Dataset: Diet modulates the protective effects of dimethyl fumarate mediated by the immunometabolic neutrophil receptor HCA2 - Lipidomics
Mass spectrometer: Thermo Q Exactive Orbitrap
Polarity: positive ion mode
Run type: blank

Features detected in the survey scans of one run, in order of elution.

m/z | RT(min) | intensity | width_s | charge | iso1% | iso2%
764.784 | 20.99 | 1.4e5 | 6 | - | - | -
1842.500 | 20.99 | 1.2e5 | 8 | 2 | 164 | -
2185.624 | 20.99 | 8.1e4 | 10 | - | - | -
1845.493 | 20.99 | 7.8e4 | 8 | - | - | -
2178.625 | 20.99 | 5.9e4 | 6 | - | - | -
1070.830 | 20.99 | 5.8e4 | 16 | - | - | -
906.884 | 20.99 | 4.9e4 | 6 | - | - | -
893.755 | 21.02 | 2.3e5 | 15 | 1 | 60 | -
940.816 | 21.02 | 2.2e5 | 18 | 1 | 87 | -
786.767 | 21.02 | 1.2e5 | 8 | - | - | -
753.613 | 21.02 | 7.6e4 | 41 | - | - | -
915.819 | 21.02 | 6.4e4 | 8 | - | - | -
2255.647 | 21.05 | 2.1e5 | 8 | 1 | 94 | 84
1880.008 | 21.05 | 1.6e5 | 6 | - | - | -
1917.012 | 21.05 | 1.4e5 | 9 | - | - | -
2253.647 | 21.05 | 1.0e5 | 9 | - | - | -
594.919 | 21.05 | 9.2e4 | 55 | - | - | -
842.826 | 21.05 | 8.6e4 | 55 | - | - | -
730.894 | 21.05 | 8.6e4 | 55 | - | - | -
719.573 | 21.05 | 6.2e4 | 6 | - | - | -
855.824 | 21.05 | 4.7e4 | 14 | - | - | -
407.141 | 21.05 | 4.5e4 | 12 | - | - | -
1006.879 | 21.07 | 3.0e5 | 6 | - | - | -
1052.885 | 21.07 | 2.7e5 | 9 | 1 | 73 | 43
1954.527 | 21.07 | 2.2e5 | 5 | 1 | 81 | -
2386.629 | 21.07 | 2.2e5 | 6 | - | - | -
1954.023 | 21.07 | 2.0e5 | 5 | 1 | 93 | -
923.744 | 21.07 | 1.9e5 | 14 | 1 | 63 | -
906.824 | 21.07 | 1.5e5 | 22 | - | - | -
567.478 | 21.07 | 6.9e4 | 52 | - | - | -
918.814 | 21.07 | 6.7e4 | 23 | - | - | -
521.455 | 21.07 | 4.4e4 | 14 | - | - | -
495.439 | 21.07 | 3.6e4 | 11 | - | - | -
2331.663 | 21.10 | 2.0e5 | 7 | 1 | 90 | -
871.715 | 21.10 | 1.4e5 | 12 | - | - | -
1991.031 | 21.10 | 1.0e5 | 7 | 1 | 163 | -
944.841 | 21.10 | 8.8e4 | 10 | - | - | -
663.607 | 21.10 | 7.0e4 | 52 | - | - | -
1663.478 | 21.10 | 6.1e4 | 6 | - | - | -
780.707 | 21.10 | 6.1e4 | 30 | - | - | -
801.857 | 21.10 | 4.7e4 | 33 | - | - | -
874.860 | 21.10 | 3.9e4 | 15 | - | - | -
769.711 | 21.10 | 3.5e4 | 9 | - | - | -
2402.686 | 21.13 | 2.4e5 | 7 | 1 | 103 | 81
845.699 | 21.13 | 2.0e5 | 10 | 1 | 52 | -
897.729 | 21.13 | 1.7e5 | 11 | 1 | 54 | -
2460.655 | 21.13 | 1.5e5 | 7 | 1 | 228 | -
2029.040 | 21.13 | 1.4e5 | 12 | 1 | 130 | -
2027.044 | 21.13 | 8.5e4 | 6 | - | - | -
975.761 | 21.13 | 6.0e4 | 16 | - | - | -
787.841 | 21.13 | 5.2e4 | 52 | - | - | -
955.940 | 21.13 | 4.8e4 | 12 | - | - | -
799.716 | 21.15 | 3.2e5 | 8 | 1 | 55 | -
2065.555 | 21.15 | 1.5e5 | 4 | 1 | 86 | -
2065.056 | 21.15 | 1.3e5 | 5 | 1 | 139 | -
856.782 | 21.15 | 1.1e5 | 8 | - | - | -
877.767 | 21.15 | 8.8e4 | 8 | - | - | -
909.725 | 21.15 | 8.3e4 | 8 | - | - | -
919.818 | 21.15 | 6.2e4 | 19 | - | - | -
493.459 | 21.15 | 5.8e4 | 52 | - | - | -
856.838 | 21.15 | 5.1e4 | 19 | - | - | -
900.871 | 21.15 | 4.5e4 | 11 | - | - | -
1041.845 | 21.17 | 2.3e5 | 11 | 1 | 92 | 32
648.891 | 21.17 | 1.8e5 | 56 | - | - | -
2102.067 | 21.17 | 1.3e5 | 8 | 2 | 165 | -
2534.673 | 21.17 | 1.1e5 | 7 | - | - | -
2104.563 | 21.17 | 9.3e4 | 7 | - | - | -
872.718 | 21.17 | 7.8e4 | 12 | - | - | -
943.844 | 21.17 | 6.8e4 | 17 | - | - | -
521.491 | 21.17 | 5.3e4 | 50 | - | - | -
964.785 | 21.17 | 5.3e4 | 45 | - | - | -
810.612 | 21.17 | 5.2e4 | 29 | - | - | -
759.222 | 21.17 | 5.0e4 | 22 | - | - | -
592.537 | 21.17 | 4.6e4 | 23 | - | - | -
468.388 | 21.17 | 4.1e4 | 13 | - | - | -
928.833 | 21.19 | 2.4e5 | 15 | 1 | 64 | -
964.832 | 21.19 | 2.2e5 | 8 | 1 | 63 | -
2140.069 | 21.19 | 1.7e5 | 4 | - | - | -
2139.569 | 21.19 | 1.5e5 | 4 | 1 | 78 | 55
706.850 | 21.19 | 1.0e5 | 55 | - | - | -
845.493 | 21.19 | 8.7e4 | 52 | - | - | -
719.853 | 21.19 | 8.0e4 | 42 | - | - | -
2475.705 | 21.19 | 7.2e4 | 8 | 1 | 218 | -
447.903 | 21.19 | 6.3e4 | 53 | - | - | -
1124.803 | 21.19 | 5.8e4 | 39 | - | - | -
950.873 | 21.19 | 5.7e4 | 8 | - | - | -
549.522 | 21.19 | 5.2e4 | 41 | - | - | -
924.826 | 21.19 | 4.9e4 | 19 | - | - | -
1020.899 | 21.21 | 3.0e5 | 8 | 1 | 83 | 31
2609.690 | 21.21 | 2.2e5 | 5 | 1 | 169 | -
2551.725 | 21.21 | 1.4e5 | 9 | 1 | 113 | -
933.788 | 21.21 | 1.3e5 | 15 | 1 | 54 | -
2177.078 | 21.21 | 1.3e5 | 5 | - | - | -
2177.582 | 21.21 | 1.2e5 | 4 | - | - | -
1315.362 | 21.21 | 1.0e5 | 7 | - | - | -
773.661 | 21.21 | 5.7e4 | 22 | - | - | -
684.203 | 21.21 | 5.3e4 | 53 | - | - | -
679.091 | 21.21 | 5.2e4 | 53 | - | - | -
689.675 | 21.21 | 5.0e4 | 30 | - | - | -
821.738 | 21.24 | 2.2e5 | 9 | - | - | -
1034.875 | 21.24 | 2.0e5 | 9 | - | - | -
2215.089 | 21.24 | 1.4e5 | 4 | - | - | -
2624.744 | 21.24 | 9.6e4 | 7 | 1 | 141 | -
2213.588 | 21.24 | 9.5e4 | 7 | 1 | 128 | -
701.660 | 21.24 | 7.2e4 | 36 | - | - | -
733.869 | 21.24 | 6.3e4 | 52 | - | - | -
787.715 | 21.24 | 4.7e4 | 11 | - | - | -
800.682 | 21.24 | 4.6e4 | 23 | - | - | -
621.600 | 21.24 | 4.4e4 | 15 | - | - | -
699.595 | 21.24 | 3.8e4 | 22 | - | - | -
1019.866 | 21.26 | 1.8e5 | 12 | - | - | -
690.618 | 21.26 | 1.7e5 | 9 | 1 | 44 | -
2250.599 | 21.26 | 1.2e5 | 4 | 1 | 79 | -
2251.102 | 21.26 | 1.1e5 | 5 | 1 | 90 | -
475.129 | 21.26 | 1.0e5 | 56 | - | - | -
1352.873 | 21.26 | 1.0e5 | 7 | - | - | -
859.714 | 21.26 | 7.4e4 | 9 | - | - | -
719.671 | 21.26 | 6.3e4 | 37 | - | - | -
645.652 | 21.26 | 4.7e4 | 12 | - | - | -
895.773 | 21.28 | 3.2e5 | 15 | 1 | 66 | -
430.913 | 21.28 | 1.8e5 | 56 | - | - | -
2701.756 | 21.28 | 1.3e5 | 4 | - | - | -
2757.740 | 21.28 | 1.1e5 | 9 | 1 | 197 | -
570.875 | 21.28 | 8.2e4 | 55 | - | - | -
921.790 | 21.28 | 6.4e4 | 9 | - | - | -
1353.373 | 21.28 | 6.2e4 | 8 | - | - | -
961.843 | 21.28 | 5.8e4 | 7 | - | - | -
720.865 | 21.28 | 4.3e4 | 50 | - | - | -
916.833 | 21.30 | 1.9e5 | 13 | 1 | 63 | -
2773.779 | 21.30 | 7.5e4 | 6 | 1 | 152 | -
2363.132 | 21.30 | 7.0e4 | 10 | - | - | -
973.804 | 21.33 | 1.7e5 | 14 | 1 | 84 | 35
2832.746 | 21.33 | 1.5e5 | 6 | 1 | 146 | -
526.932 | 21.33 | 7.9e4 | 53 | - | - | -
662.907 | 21.33 | 7.8e4 | 53 | - | - | -
1425.389 | 21.33 | 7.6e4 | 6 | 2 | 129 | -
729.692 | 21.33 | 7.4e4 | 50 | - | - | -
2400.137 | 21.33 | 5.9e4 | 9 | - | - | -
543.116 | 21.33 | 3.4e4 | 11 | - | - | -
1463.899 | 21.35 | 1.2e5 | 7 | - | - | -
2436.647 | 21.35 | 8.7e4 | 7 | - | - | -
1126.960 | 21.35 | 7.1e4 | 6 | - | - | -
2438.139 | 21.35 | 7.0e4 | 6 | - | - | -
1077.880 | 21.35 | 5.7e4 | 8 | - | - | -
814.734 | 21.35 | 5.0e4 | 6 | - | - | -
2906.767 | 21.38 | 1.3e5 | 9 | 1 | 147 | -
834.792 | 21.38 | 7.0e4 | 15 | - | - | -
563.540 | 21.38 | 6.5e4 | 24 | - | - | -
2511.653 | 21.38 | 5.8e4 | 8 | - | - | -
787.678 | 21.38 | 4.8e4 | 12 | - | - | -
685.204 | 21.38 | 3.2e4 | 13 | - | - | -
1500.412 | 21.40 | 1.3e5 | 6 | 2 | 102 | -
1501.911 | 21.40 | 1.3e5 | 5 | - | - | -
839.748 | 21.40 | 9.6e4 | 10 | 1 | 51 | -
1499.410 | 21.40 | 8.1e4 | 6 | - | - | -
2547.673 | 21.40 | 7.3e4 | 8 | - | - | -
2511.170 | 21.40 | 7.0e4 | 6 | - | - | -
884.632 | 21.40 | 4.6e4 | 34 | - | - | -
1536.419 | 21.43 | 1.3e5 | 4 | - | - | -
899.746 | 21.43 | 6.6e4 | 6 | - | - | -
1539.417 | 21.43 | 6.5e4 | 8 | - | - | -
829.857 | 21.43 | 5.3e4 | 21 | - | - | -
935.804 | 21.45 | 2.3e5 | 13 | 1 | 62 | -
947.807 | 21.45 | 2.1e5 | 7 | 1 | 62 | -
925.762 | 21.45 | 1.7e5 | 11 | 1 | 66 | -
1573.428 | 21.45 | 1.0e5 | 6 | 2 | 142 | -
873.730 | 21.45 | 8.3e4 | 6 | - | - | -
846.496 | 21.45 | 6.0e4 | 49 | - | - | -
828.811 | 21.45 | 5.1e4 | 19 | - | - | -
853.769 | 21.45 | 4.9e4 | 10 | - | - | -
987.819 | 21.48 | 2.1e5 | 15 | 1 | 95 | 30
1025.851 | 21.48 | 1.4e5 | 9 | - | - | -
1610.439 | 21.48 | 1.2e5 | 6 | 2 | 103 | -
680.480 | 21.48 | 7.4e4 | 55 | - | - | -
915.826 | 21.48 | 5.0e4 | 22 | - | - | -
645.653 | 21.48 | 4.6e4 | 16 | - | - | -
785.755 | 21.48 | 4.5e4 | 30 | - | - | -
759.223 | 21.48 | 4.0e4 | 17 | - | - | -
1026.057 | 21.48 | 3.9e4 | 23 | - | - | -
391.284 | 21.48 | 3.5e4 | 17 | - | - | -
1647.447 | 21.50 | 9.0e4 | 6 | 2 | 151 | -
827.746 | 21.50 | 6.6e4 | 9 | - | - | -
986.989 | 21.50 | 5.3e4 | 23 | - | - | -
956.939 | 21.50 | 4.3e4 | 13 | - | - | -
671.574 | 21.53 | 1.4e5 | 9 | 1 | 48 | -
1684.959 | 21.53 | 1.3e5 | 6 | 2 | 134 | -
956.865 | 21.53 | 9.6e4 | 12 | - | - | -
1729.489 | 21.53 | 8.2e4 | 7 | 1 | 81 | -
1729.989 | 21.53 | 5.9e4 | 7 | 2 | 113 | -
678.618 | 21.53 | 5.2e4 | 7 | - | - | -
717.707 | 21.53 | 4.2e4 | 26 | - | - | -
958.651 | 21.53 | 3.9e4 | 13 | - | - | -
813.786 | 21.53 | 3.9e4 | 12 | - | - | -
1055.901 | 21.55 | 3.0e5 | 11 | 1 | 72 | 33
1722.464 | 21.55 | 1.9e5 | 4 | 1 | 122 | 77
1723.965 | 21.55 | 1.8e5 | 4 | 1 | 64 | -
914.823 | 21.55 | 1.5e5 | 25 | - | - | -
1077.883 | 21.55 | 1.2e5 | 10 | 1 | 66 | -
1721.467 | 21.55 | 9.3e4 | 10 | - | - | -
1804.509 | 21.55 | 9.2e4 | 5 | - | - | -
957.954 | 21.55 | 8.2e4 | 45 | - | - | -
949.820 | 21.55 | 6.3e4 | 17 | - | - | -
962.947 | 21.55 | 6.0e4 | 7 | - | - | -
539.446 | 21.55 | 5.3e4 | 52 | - | - | -
786.609 | 21.55 | 5.2e4 | 5 | - | - | -
512.416 | 21.55 | 4.0e4 | 17 | - | - | -
897.789 | 21.57 | 3.1e5 | 13 | 1 | 79 | -
1115.958 | 21.57 | 2.4e5 | 11 | 1 | 77 | 39
1758.979 | 21.57 | 1.5e5 | 6 | 2 | 110 | -
1840.513 | 21.57 | 1.0e5 | 6 | 1 | 101 | 97
593.549 | 21.57 | 1.0e5 | 25 | 1 | 50 | -
945.866 | 21.57 | 9.2e4 | 20 | - | - | -
1841.022 | 21.57 | 9.1e4 | 8 | 2 | 111 | -
901.891 | 21.57 | 8.6e4 | 49 | - | - | -
914.932 | 21.57 | 7.9e4 | 43 | - | - | -
788.854 | 21.57 | 5.2e4 | 28 | - | - | -
691.641 | 21.57 | 5.2e4 | 19 | - | - | -
563.467 | 21.57 | 3.7e4 | 6 | - | - | -
719.739 | 21.57 | 3.7e4 | 12 | - | - | -
1076.990 | 21.57 | 3.4e4 | 10 | - | - | -
931.930 | 21.57 | 3.1e4 | 7 | - | - | -
1001.836 | 21.60 | 1.7e5 | 14 | - | - | -
1796.486 | 21.60 | 1.7e5 | 4 | 2 | 128 | -
1069.881 | 21.60 | 8.7e4 | 6 | - | - | -
1877.032 | 21.60 | 7.1e4 | 8 | 2 | 142 | -
607.545 | 21.60 | 6.8e4 | 14 | - | - | -
1795.488 | 21.60 | 6.3e4 | 7 | - | - | -
1042.801 | 21.60 | 4.0e4 | 13 | - | - | -
709.825 | 21.60 | 3.9e4 | 15 | - | - | -
1835.493 | 21.62 | 1.8e5 | 6 | 1 | 74 | -
1835.993 | 21.62 | 1.3e5 | 6 | - | - | -
1832.996 | 21.62 | 1.2e5 | 6 | 2 | 127 | -
1952.048 | 21.62 | 1.1e5 | 8 | 1 | 122 | -
1916.536 | 21.62 | 9.9e4 | 8 | - | - | -
944.865 | 21.62 | 9.3e4 | 15 | - | - | -
886.904 | 21.62 | 5.9e4 | 18 | - | - | -
815.747 | 21.62 | 5.3e4 | 14 | - | - | -
729.746 | 21.62 | 3.8e4 | 17 | - | - | -
490.425 | 21.62 | 3.1e4 | 8 | - | - | -
1310.248 | 21.65 | 2.7e5 | 5 | 1 | 83 | 37
666.618 | 21.65 | 2.0e5 | 8 | 1 | 58 | -
1870.506 | 21.65 | 1.8e5 | 5 | - | - | -
923.806 | 21.65 | 1.7e5 | 17 | 1 | 63 | -
1305.291 | 21.65 | 1.4e5 | 5 | 1 | 109 | -
841.763 | 21.65 | 1.2e5 | 10 | 1 | 55 | -
1989.057 | 21.65 | 1.1e5 | 7 | 2 | 128 | -
1873.000 | 21.65 | 1.1e5 | 5 | - | - | -
1952.548 | 21.65 | 1.0e5 | 7 | 2 | 131 | -
276.195 | 21.65 | 9.7e4 | 53 | - | - | -
836.808 | 21.65 | 9.1e4 | 10 | 1 | 64 | -
998.024 | 21.65 | 7.1e4 | 38 | - | - | -
565.556 | 21.65 | 6.8e4 | 11 | - | - | -
747.703 | 21.65 | 5.1e4 | 19 | - | - | -
339.345 | 21.65 | 4.5e4 | 18 | - | - | -
561.504 | 21.65 | 4.3e4 | 11 | - | - | -
691.705 | 21.65 | 3.6e4 | 11 | - | - | -
1907.512 | 21.67 | 1.4e5 | 7 | 2 | 166 | -
2063.574 | 21.67 | 1.2e5 | 7 | 1 | 85 | -
862.824 | 21.67 | 9.5e4 | 10 | 1 | 47 | -
867.779 | 21.67 | 8.5e4 | 11 | 1 | 79 | -
591.571 | 21.67 | 7.3e4 | 13 | - | - | -
371.240 | 21.67 | 5.1e4 | 50 | - | - | -
673.684 | 21.67 | 4.9e4 | 37 | - | - | -
857.866 | 21.67 | 4.4e4 | 23 | - | - | -
912.664 | 21.67 | 3.9e4 | 20 | - | - | -
1981.032 | 21.69 | 1.3e5 | 6 | 2 | 119 | -
2101.085 | 21.69 | 1.3e5 | 6 | - | - | -
2063.078 | 21.69 | 1.1e5 | 5 | 1 | 111 | 95
2099.584 | 21.69 | 1.0e5 | 6 | 1 | 114 | -
1944.025 | 21.69 | 9.4e4 | 7 | 2 | 151 | -
913.890 | 21.69 | 8.6e4 | 7 | - | - | -
607.566 | 21.71 | 3.0e5 | 8 | 1 | 44 | -
2019.039 | 21.71 | 1.9e5 | 6 | 2 | 124 | -
1015.851 | 21.71 | 1.5e5 | 11 | 1 | 87 | 29
2176.096 | 21.71 | 1.2e5 | 6 | - | - | -
580.537 | 21.71 | 1.2e5 | 7 | - | - | -
2137.091 | 21.71 | 9.1e4 | 6 | 1 | 143 | -
942.963 | 21.71 | 7.0e4 | 48 | - | - | -
899.878 | 21.71 | 4.0e4 | 15 | - | - | -
488.955 | 21.71 | 4.0e4 | 50 | - | - | -
468.389 | 21.71 | 3.5e4 | 7 | - | - | -
929.922 | 21.73 | 9.5e4 | 49 | - | - | -
963.835 | 21.73 | 8.5e4 | 11 | - | - | -
935.878 | 21.73 | 7.9e4 | 6 | - | - | -
579.514 | 21.73 | 7.7e4 | 36 | - | - | -
970.996 | 21.73 | 5.9e4 | 30 | - | - | -
856.843 | 21.73 | 5.3e4 | 14 | - | - | -
999.028 | 21.73 | 4.4e4 | 29 | - | - | -
824.515 | 21.76 | 1.1e5 | 53 | - | - | -
855.777 | 21.76 | 5.7e4 | 6 | - | - | -
339.153 | 21.97 | 2.9e5 | 11 | - | - | -
663.629 | 22.02 | 1.6e5 | 9 | - | - | -
965.850 | 22.04 | 2.9e5 | 10 | 1 | 62 | -
907.775 | 22.04 | 1.8e5 | 37 | 1 | 56 | -
475.130 | 22.04 | 1.0e5 | 325 | - | - | -
570.877 | 22.04 | 9.9e4 | 450 | - | - | -
447.905 | 22.04 | 8.7e4 | 141 | - | - | -
926.824 | 22.04 | 7.9e4 | 6 | - | - | -
665.462 | 22.04 | 6.4e4 | 291 | - | - | -
554.907 | 22.04 | 6.1e4 | 187 | - | - | -
758.223 | 22.04 | 4.6e4 | 606 | - | - | -
593.570 | 22.04 | 4.5e4 | 144 | - | - | -
729.747 | 22.04 | 4.4e4 | 31 | - | - | -
972.838 | 22.07 | 2.1e5 | 9 | 1 | 74 | -
986.909 | 22.07 | 1.7e5 | 12 | - | - | -
901.894 | 22.07 | 9.8e4 | 30 | - | - | -
918.813 | 22.07 | 7.9e4 | 19 | - | - | -
384.334 | 22.07 | 7.7e4 | 889 | - | - | -
794.723 | 22.07 | 6.8e4 | 13 | - | - | -
680.483 | 22.07 | 6.2e4 | 254 | - | - | -
916.797 | 22.07 | 5.9e4 | 34 | - | - | -
733.871 | 22.07 | 5.9e4 | 343 | - | - | -
938.007 | 22.07 | 4.6e4 | 13 | - | - | -
512.416 | 22.07 | 3.8e4 | 878 | - | - | -
874.790 | 22.09 | 6.1e4 | 34 | - | - | -
537.488 | 22.09 | 5.6e4 | 24 | - | - | -
1001.931 | 22.09 | 5.5e4 | 14 | - | - | -
808.741 | 22.09 | 5.0e4 | 46 | - | - | -
589.537 | 22.09 | 3.9e4 | 165 | - | - | -
543.118 | 22.09 | 3.7e4 | 325 | - | - | -
611.106 | 22.11 | 4.2e4 | 339 | - | - | -
339.346 | 22.11 | 3.5e4 | 296 | - | - | -
979.869 | 22.14 | 1.4e5 | 13 | 1 | 73 | -
871.850 | 22.14 | 3.5e4 | 35 | - | - | -
645.600 | 22.14 | 2.9e4 | 205 | - | - | -
1000.928 | 22.17 | 7.0e4 | 11 | - | - | -
677.644 | 22.17 | 5.3e4 | 12 | - | - | -
927.911 | 22.17 | 3.9e4 | 66 | - | - | -
943.813 | 22.17 | 2.2e4 | 6 | - | - | -
563.468 | 22.19 | 4.3e4 | 9 | - | - | -
1022.983 | 22.19 | 2.7e4 | 6 | - | - | -
655.855 | 22.19 | 2.5e4 | 71 | - | - | -
871.811 | 22.21 | 4.3e4 | 12 | - | - | -
593.591 | 22.21 | 3.4e4 | 7 | - | - | -
371.163 | 22.23 | 4.7e4 | 382 | - | - | -
791.831 | 22.23 | 2.8e4 | 240 | - | - | -
608.551 | 22.23 | 2.7e4 | 82 | - | - | -
813.698 | 22.23 | 2.5e4 | 40 | - | - | -
1067.968 | 22.26 | 3.3e4 | 14 | - | - | -
999.979 | 22.26 | 2.5e4 | 24 | - | - | -
956.946 | 22.26 | 2.4e4 | 11 | - | - | -
993.886 | 22.28 | 1.3e5 | 14 | 1 | 79 | -
1014.945 | 22.28 | 9.9e4 | 14 | 1 | 67 | -
1019.903 | 22.28 | 4.5e4 | 12 | - | - | -
1040.960 | 22.28 | 4.3e4 | 9 | 1 | 85 | -
957.828 | 22.28 | 3.4e4 | 12 | 1 | 86 | -
988.930 | 22.30 | 3.0e5 | 14 | 1 | 73 | -
967.871 | 22.30 | 3.0e5 | 12 | 1 | 70 | -
902.894 | 22.30 | 5.3e4 | 34 | - | - | -
567.480 | 22.30 | 4.4e4 | 84 | - | - | -
983.975 | 22.30 | 3.5e4 | 113 | - | - | -
540.450 | 22.30 | 3.0e4 | 180 | - | - | -
841.821 | 22.30 | 2.6e4 | 18 | - | - | -
551.331 | 22.30 | 2.6e4 | 67 | - | - | -
691.667 | 22.33 | 2.7e4 | 9 | - | - | -
764.813 | 22.33 | 2.4e4 | 89 | - | - | -
1246.770 | 22.33 | 2.2e4 | 27 | - | - | -
885.830 | 22.33 | 2.2e4 | 8 | - | - | -
1101.037 | 22.33 | 2.2e4 | 11 | - | - | -
857.866 | 22.35 | 4.7e4 | 46 | 1 | 60 | -
490.871 | 22.35 | 2.7e4 | 290 | - | - | -
959.965 | 22.35 | 2.5e4 | 56 | - | - | -
489.147 | 22.35 | 2.2e4 | 127 | - | - | -
1028.960 | 22.37 | 5.7e4 | 12 | 1 | 83 | -
899.882 | 22.37 | 3.7e4 | 43 | - | - | -
1070.086 | 22.37 | 3.4e4 | 156 | - | - | -
1098.120 | 22.37 | 2.8e4 | 50 | - | - | -
928.915 | 22.37 | 2.7e4 | 36 | - | - | -
1054.973 | 22.37 | 2.7e4 | 7 | - | - | -
971.844 | 22.37 | 2.5e4 | 8 | - | - | -
875.791 | 22.37 | 2.4e4 | 10 | - | - | -
981.886 | 22.39 | 1.7e5 | 14 | 1 | 65 | -
1002.946 | 22.39 | 1.7e5 | 14 | 1 | 70 | -
1007.902 | 22.39 | 6.5e4 | 14 | 1 | 73 | -
1015.025 | 22.39 | 5.3e4 | 106 | - | - | -
882.872 | 22.39 | 3.3e4 | 75 | - | - | -
1080.985 | 22.39 | 3.0e4 | 10 | - | - | -
897.938 | 22.39 | 2.4e4 | 30 | - | - | -
679.900 | 22.42 | 2.6e4 | 285 | - | - | -
371.241 | 22.44 | 6.8e4 | 176 | - | - | -
930.929 | 22.44 | 6.7e4 | 47 | 1 | 45 | -
619.530 | 22.44 | 2.4e4 | 75 | - | - | -
465.430 | 22.44 | 2.3e4 | 25 | - | - | -
862.863 | 22.44 | 2.3e4 | 8 | - | - | -
1036.763 | 22.44 | 2.2e4 | 37 | - | - | -
643.530 | 22.47 | 2.6e4 | 177 | - | - | -
841.876 | 22.47 | 2.3e4 | 52 | - | - | -
869.848 | 22.49 | 8.4e4 | 231 | - | - | -
1021.105 | 22.49 | 2.5e4 | 25 | - | - | -
1042.977 | 22.51 | 7.9e4 | 12 | 1 | 83 | -
1068.992 | 22.51 | 5.0e4 | 10 | 1 | 69 | -
943.972 | 22.51 | 4.0e4 | 121 | - | - | -
1047.931 | 22.51 | 3.3e4 | 12 | 1 | 67 | -
1095.002 | 22.51 | 3.2e4 | 13 | - | - | -
881.947 | 22.51 | 2.4e4 | 51 | - | - | -
1016.962 | 22.54 | 1.7e5 | 12 | 1 | 72 | -
1021.918 | 22.54 | 6.1e4 | 14 | 1 | 85 | -
635.579 | 22.54 | 4.6e4 | 102 | - | - | -
910.901 | 22.54 | 3.9e4 | 319 | - | - | -
693.109 | 22.54 | 2.9e4 | 360 | - | - | -
